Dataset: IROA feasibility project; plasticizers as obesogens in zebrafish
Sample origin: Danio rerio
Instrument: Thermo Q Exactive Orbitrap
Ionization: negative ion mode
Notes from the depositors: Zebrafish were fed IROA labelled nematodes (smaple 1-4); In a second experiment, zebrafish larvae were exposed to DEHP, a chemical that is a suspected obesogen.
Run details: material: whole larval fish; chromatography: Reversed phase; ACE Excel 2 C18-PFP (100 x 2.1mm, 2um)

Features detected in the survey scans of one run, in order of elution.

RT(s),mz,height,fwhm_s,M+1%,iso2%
661,92.025,6.1e4,8,-,-
661,304.914,2.8e4,30,-,-
663,152.035,2.6e4,5,-,-
664,92.007,7.9e4,10,-,-
665,83.024,7.3e4,7,3,-
665,365.210,3.6e4,2,15,29
665,397.221,1.4e5,2,21,-
665,449.277,1.2e5,4,25,5
665,112.989,5.8e4,18,-,-
665,197.963,3.3e4,16,-,-
665,439.247,3.1e4,4,24,37
665,299.186,2.8e4,3,21,-
666,241.145,3.1e4,3,17,-
666,403.270,2.8e4,4,28,-
666,256.191,2.8e4,2,-,-
667,179.071,6.3e4,4,-,-
667,215.165,5.6e4,2,13,-
667,180.079,4.5e4,3,-,-
667,213.149,1.3e5,3,12,-
667,452.921,2.8e4,29,-,-
669,248.960,1.5e5,30,-,-
669,307.130,3.8e4,2,23,-
670,240.059,1.3e5,3,-,-
670,223.028,9.3e4,3,-,-
670,92.025,7.0e4,6,-,-
670,275.037,3.0e4,2,-,-
670,241.055,7.4e4,3,13,-
670,112.998,6.8e4,11,-,-
670,285.065,3.9e4,3,20,15
670,301.166,3.8e4,2,22,-
671,356.132,5.9e4,2,16,-
671,139.999,3.2e4,3,-,-
672,89.024,4.2e4,26,-,-
672,281.002,3.4e4,7,-,-
672,125.097,5.7e4,3,11,-
673,197.021,4.5e4,8,-,-
673,237.075,8.8e4,3,10,-
673,211.134,3.9e4,2,19,-
673,299.186,1.0e5,3,19,-
673,353.233,3.6e4,3,30,-
675,320.191,6.3e4,2,20,-
675,306.919,3.6e4,29,-,-
675,238.931,4.1e4,29,-,-
676,351.217,5.2e4,3,30,-
676,316.947,7.8e4,29,-,-
677,227.129,1.2e5,3,13,-
677,90.998,2.7e4,8,-,-
677,119.947,3.9e4,30,-,-
677,146.939,1.1e5,83,-,-
678,171.066,1.4e5,3,10,-
678,356.132,6.4e4,3,14,-
678,287.186,3.6e4,4,20,-
678,140.986,7.3e4,83,-,-
678,199.097,4.3e4,4,6,-
679,384.936,4.1e4,29,-,-
679,187.134,5.2e4,2,13,-
679,144.962,4.8e4,3,-,-
679,114.990,4.2e4,32,-,-
679,256.940,3.9e4,3,12,60
681,221.082,1.1e5,2,13,-
681,185.118,3.6e4,3,-,-
682,343.261,9.2e4,2,22,-
682,146.966,4.1e4,30,-,-
682,190.928,1.3e5,32,-,-
683,152.035,3.3e4,5,-,-
683,135.971,4.2e4,31,-,-
684,468.087,5.5e4,1,-,-
684,462.070,3.9e4,2,-,-
684,390.070,2.8e4,1,-,-
684,410.053,2.6e4,3,-,-
685,349.101,1.4e5,4,-,-
685,323.085,6.7e4,2,-,-
685,348.167,5.0e4,3,-,-
685,384.082,4.5e4,1,-,-
685,619.223,1.2e5,2,39,-
685,832.333,1.1e5,1,54,-
685,613.207,1.0e5,2,-,-
685,324.078,1.1e5,3,-,-
685,118.066,5.9e4,2,-,-
685,362.101,1.7e5,3,-,-
685,264.569,1.1e5,3,-,-
685,263.673,1.0e5,2,-,-
685,98.995,7.8e4,3,-,-
685,310.129,6.5e4,1,-,-
685,96.960,5.7e4,11,-,-
686,164.072,3.1e4,2,-,-
686,146.061,6.1e4,1,-,-
686,287.185,5.6e4,2,-,-
686,877.365,1.4e5,1,53,-
686,360.110,2.6e4,3,-,-
686,302.098,9.6e4,3,-,-
686,389.996,4.8e4,2,-,-
686,215.010,6.1e4,198,-,-
686,162.839,6.1e4,4,-,-
687,100.003,6.2e4,1,-,-
687,916.370,1.3e5,1,-,-
687,658.233,6.7e4,1,-,-
687,423.094,4.7e4,2,-,-
687,955.384,1.1e5,2,52,-
687,363.091,8.9e4,2,-,-
687,349.141,8.5e4,2,-,-
687,100.003,8.0e4,1,-,-
687,130.066,8.0e4,2,-,-
687,691.226,3.3e4,1,-,-
688,339.111,1.8e5,3,23,38
688,401.111,1.4e5,2,-,-
688,116.050,3.4e4,2,-,-
688,399.123,5.9e4,3,-,-
688,610.286,5.5e4,1,-,-
688,433.093,1.6e5,3,22,-
688,388.112,9.7e4,2,14,-
688,354.174,2.6e4,1,-,-
688,697.246,6.1e4,2,-,-
688,449.065,3.6e4,2,-,-
688,501.079,3.5e4,2,-,-
689,507.095,4.4e4,2,18,-
689,155.108,2.9e4,2,-,-
689,429.081,2.5e4,2,-,-
689,92.025,7.4e4,12,-,-
689,213.015,1.8e5,14,7,-
689,196.025,3.8e4,63,-,-
689,85.004,1.0e5,22,-,-
689,158.978,6.1e4,61,15,-
689,255.009,3.3e4,2,-,-
690,89.024,4.1e4,7,-,-
690,164.927,8.9e4,62,-,-
690,248.980,6.8e4,5,-,-
690,242.943,1.5e5,62,-,-
691,362.970,2.4e4,3,-,-
691,265.143,4.0e4,2,16,-
692,178.949,3.4e4,50,-,-
692,211.134,3.0e4,3,-,-
692,146.961,6.4e4,49,-,-
693,378.919,3.4e4,64,-,-
693,331.248,2.8e4,3,26,-
694,387.286,5.1e4,3,22,-
694,164.957,4.9e4,125,-,-
694,175.959,4.8e4,57,-,-
694,313.144,2.4e4,2,20,-
695,112.989,6.4e4,8,-,-
695,112.998,6.9e4,13,-,-
695,343.225,2.6e4,2,11,-
696,89.024,3.9e4,14,-,-
696,270.208,3.9e4,2,16,-
697,257.176,7.0e4,3,19,-
697,179.071,7.0e4,3,11,-
697,93.008,3.5e4,4,-,-
697,310.930,4.9e4,65,-,-
698,85.004,1.0e5,6,-,-
698,165.056,3.2e4,3,-,-
698,93.008,3.5e4,9,-,-
699,251.092,5.3e4,2,-,-
699,166.924,2.9e4,42,-,-
699,207.102,2.8e4,2,8,-
699,112.989,5.7e4,4,-,-
699,285.206,3.5e4,3,18,-
700,253.144,1.5e5,2,15,-
700,237.113,3.3e4,2,14,-
700,397.221,1.1e5,3,21,-
700,377.232,6.4e4,3,26,4
700,365.210,2.5e4,3,20,43
700,227.165,3.9e4,3,15,-
701,353.233,3.5e4,3,17,-
701,223.134,3.9e4,3,17,-
703,331.249,3.9e4,2,20,-
703,349.201,3.8e4,3,24,-
704,112.998,6.7e4,13,-,-
705,85.004,1.0e5,9,-,-
707,311.185,1.0e5,3,20,-
707,193.087,9.1e4,3,11,-
709,253.181,3.0e4,2,-,-
709,325.202,3.8e4,3,21,-
710,313.165,3.3e4,3,19,-
710,92.007,8.5e4,23,-,-
711,90.998,2.5e4,25,-,-
712,92.025,7.8e4,25,-,-
712,85.004,1.1e5,6,-,-
712,207.139,8.7e4,3,16,-
712,91.030,2.4e4,49,-,-
712,347.161,6.9e4,2,18,-
712,273.087,3.4e4,2,20,-
713,201.992,6.2e4,4,8,35
714,331.248,3.9e4,3,25,-
714,307.156,3.3e4,3,25,-
715,93.008,3.6e4,14,-,-
715,90.998,2.5e4,21,-,-
716,117.019,3.1e4,3,-,-
717,85.004,1.0e5,3,-,-
717,89.024,4.0e4,261,-,-
717,314.161,3.8e4,2,21,-
717,240.088,2.9e4,2,-,-
718,368.976,5.7e4,3,12,-
718,112.989,5.7e4,10,-,-
720,112.998,5.9e4,3,-,-
721,257.176,1.5e5,2,17,-
721,183.103,3.3e4,3,-,-
721,201.149,2.5e4,2,-,-
721,412.966,4.7e4,3,12,-
722,96.960,4.1e4,26,-,-
724,92.025,6.8e4,9,-,-
724,213.056,2.5e4,2,11,-
724,191.108,3.9e4,3,12,-
725,279.160,4.1e4,3,17,-
726,177.092,5.0e4,2,13,-
727,236.141,8.4e4,3,13,-
727,85.004,1.1e5,18,-,-
727,429.151,4.4e4,3,22,-
727,93.008,3.8e4,25,-,-
727,236.105,1.1e5,2,14,-
727,221.154,8.5e4,2,14,-
727,273.207,5.3e4,2,15,-
727,329.153,4.8e4,2,18,40
727,220.146,4.1e4,2,-,-
727,351.133,2.9e4,2,26,39
728,395.243,5.9e4,2,24,-
730,169.123,3.7e4,2,7,-
730,377.159,6.5e4,2,22,-
733,307.156,3.6e4,2,26,-
733,346.974,5.9e4,3,-,-
734,92.025,6.9e4,12,-,-
734,243.196,6.7e4,2,14,-
735,283.191,4.9e4,6,20,-
736,435.296,3.0e4,2,22,-
737,287.222,3.6e4,3,18,-
737,112.989,6.6e4,5,-,-
738,96.960,3.6e4,100,-,-
740,343.213,5.2e4,3,22,-
740,425.267,2.7e4,2,19,44
740,90.999,2.6e4,97,-,-
740,435.296,1.2e5,2,24,4
742,313.239,4.1e4,5,17,-
742,112.998,6.1e4,4,-,-
742,197.963,4.4e4,62,-,-
743,309.170,1.1e5,5,20,-
745,277.181,5.3e4,2,22,-
745,287.223,3.9e4,2,19,-
747,92.025,6.6e4,11,-,-
747,341.233,5.7e4,3,19,-
748,285.206,7.2e4,4,21,-
750,146.966,8.1e4,59,-,-
750,271.191,7.9e4,2,20,-
750,377.159,2.7e4,2,20,-
751,333.134,2.9e4,3,19,-
751,315.254,3.1e4,3,22,-
752,297.152,4.0e4,9,25,-
752,112.989,6.4e4,9,-,-
752,437.241,8.2e4,3,27,3
752,785.476,7.9e4,2,52,45
753,92.007,8.5e4,14,-,-
754,488.239,3.5e4,5,-,-
755,586.314,5.3e4,3,32,6
755,93.008,3.4e4,9,-,-
756,524.280,1.1e5,3,26,6
756,307.115,9.8e4,3,16,-
756,195.139,5.5e4,3,11,-
756,324.106,3.8e4,2,15,-
758,568.267,2.5e4,3,30,-
758,255.197,1.7e5,4,15,-
758,476.277,8.4e4,3,26,6
759,171.139,8.1e4,3,11,-
759,301.097,2.9e4,3,-,-
760,92.025,6.0e4,7,8,-
761,112.989,5.4e4,1,-,-
761,333.207,3.1e4,2,24,-
761,112.979,2.6e4,2,-,-
762,329.233,5.3e4,4,16,-
762,297.152,4.7e4,4,-,-
762,443.264,2.7e4,2,25,-
763,315.254,1.4e5,3,21,2
765,476.277,6.7e4,3,25,-
765,524.280,6.3e4,3,34,-
765,112.998,6.3e4,8,-,-
766,92.007,7.9e4,10,-,-
766,497.139,2.8e4,3,11,-
766,193.160,2.6e4,2,-,-
766,429.151,6.7e4,3,22,-
766,351.133,5.5e4,2,18,38
766,329.153,5.2e4,2,22,32
766,378.155,3.1e4,3,22,-
766,112.989,6.7e4,6,-,-
767,93.008,4.0e4,47,-,-
767,383.241,3.6e4,3,22,-
768,91.022,7.1e4,3,-,-
768,92.025,6.1e4,18,-,-
768,349.055,4.2e4,3,29,43
768,297.047,3.6e4,3,25,-
768,359.084,3.3e4,3,38,17
769,183.139,2.5e4,2,-,-
770,588.333,1.6e5,4,33,9
771,335.051,6.9e4,2,16,-
771,526.296,4.4e4,3,35,13
771,564.331,1.1e5,4,32,9
772,112.989,6.8e4,5,-,-
772,309.175,1.5e5,3,17,-
774,249.149,8.1e4,3,18,-
776,524.280,9.4e4,2,29,-
776,249.113,1.1e5,3,14,-
777,263.166,1.1e5,3,18,-
778,451.230,2.7e4,2,22,-
778,383.241,1.5e5,3,21,2
778,351.230,3.5e4,3,28,37
778,285.206,4.9e4,3,24,-
779,92.007,7.8e4,22,-,-
779,112.989,5.8e4,8,-,-
780,295.155,1.8e5,3,20,-
780,353.200,8.9e4,3,21,-
781,243.196,4.2e4,3,18,-
781,279.164,3.2e4,3,21,-
782,612.330,1.2e5,3,33,8
782,92.025,6.5e4,5,-,-
782,311.170,1.5e5,12,20,-
782,269.131,8.4e4,46,-,-
784,397.225,4.5e4,3,26,-
785,269.212,4.4e4,3,19,-
786,421.227,4.4e4,3,23,-
786,233.155,3.8e4,3,21,-
786,313.239,3.3e4,3,19,-
788,112.999,5.9e4,5,-,-
788,112.989,5.8e4,12,-,-
788,361.163,7.8e4,3,19,-
788,92.025,5.8e4,6,-,-
789,612.330,3.2e4,2,36,-
789,271.228,3.7e4,7,-,-
791,224.093,1.5e5,3,11,-
792,223.134,2.7e4,2,-,-
792,266.104,2.7e4,3,-,-
793,311.170,1.8e5,5,20,5
794,413.157,3.8e4,2,22,-
794,345.169,1.2e5,2,19,-
796,239.069,5.7e4,3,11,-
796,313.239,4.4e4,3,22,-
796,92.025,6.4e4,10,-,-
797,92.007,7.5e4,1,-,-
799,271.228,4.3e4,4,18,-
799,112.989,5.4e4,3,-,-
803,552.273,3.7e4,2,34,-
804,92.025,6.6e4,9,-,-
804,112.998,5.7e4,12,-,-
805,325.238,3.5e4,3,-,-
806,326.188,5.0e4,13,-,-
807,93.008,3.5e4,7,-,-
808,317.212,1.6e5,2,23,-
810,92.007,7.6e4,38,-,-
810,271.228,2.7e4,3,21,-
810,92.025,6.0e4,7,-,-
811,140.986,7.9e4,333,-,-
811,91.030,2.4e4,11,-,-
812,345.133,9.2e4,2,18,-
814,224.141,2.8e4,3,-,-
814,221.154,2.6e4,2,11,-
815,428.873,2.9e4,2,-,-
816,474.881,3.8e4,2,14,72
816,464.849,3.3e4,2,21,108
816,318.904,2.5e4,2,-,-
817,540.330,8.2e4,4,28,6
817,229.009,2.6e4,3,-,-
817,93.008,3.2e4,5,-,-
817,269.212,3.5e4,3,20,-
818,271.229,2.7e4,3,23,-
818,92.025,6.4e4,3,-,-
818,259.036,7.5e4,3,-,-
819,566.345,3.5e4,4,-,-
819,520.909,3.1e4,147,-,-
820,390.239,6.4e4,3,23,-
822,313.239,2.5e4,3,26,-
825,92.025,6.1e4,5,-,-
825,112.989,5.0e4,3,-,-
826,85.004,6.3e4,40,-,-
826,271.228,3.7e4,3,20,-
827,222.077,3.0e4,2,-,-
829,337.205,8.8e4,3,18,-
830,92.025,7.8e4,5,-,-
831,93.008,3.3e4,19,-,-
832,112.998,5.8e4,4,-,-
834,433.103,3.1e4,2,32,29
834,387.098,2.7e4,3,36,27
834,166.040,7.4e4,3,10,-
834,167.037,5.8e4,3,-,-
834,423.074,5.7e4,3,38,58
834,211.046,5.4e4,3,10,5
835,339.199,1.3e5,14,23,5
835,297.244,1.0e5,3,25,-
835,313.239,2.6e4,3,31,-
835,381.232,6.0e4,3,23,-
835,233.155,3.2e4,3,25,-
837,92.007,6.9e4,2,-,-
837,91.030,2.5e4,23,-,-
838,92.025,6.2e4,9,-,-
838,271.228,4.2e4,3,17,-
838,257.131,8.5e4,3,13,32
839,425.257,3.8e4,3,28,-
840,307.194,7.4e4,3,20,-
841,291.159,3.8e4,4,22,-
841,269.212,2.5e4,3,-,-
842,93.007,3.3e4,2,-,-
843,343.228,2.6e4,3,29,-
843,92.025,6.0e4,3,-,-
845,92.007,7.1e4,16,-,-
846,92.025,6.1e4,9,-,-
847,112.998,5.3e4,3,-,-
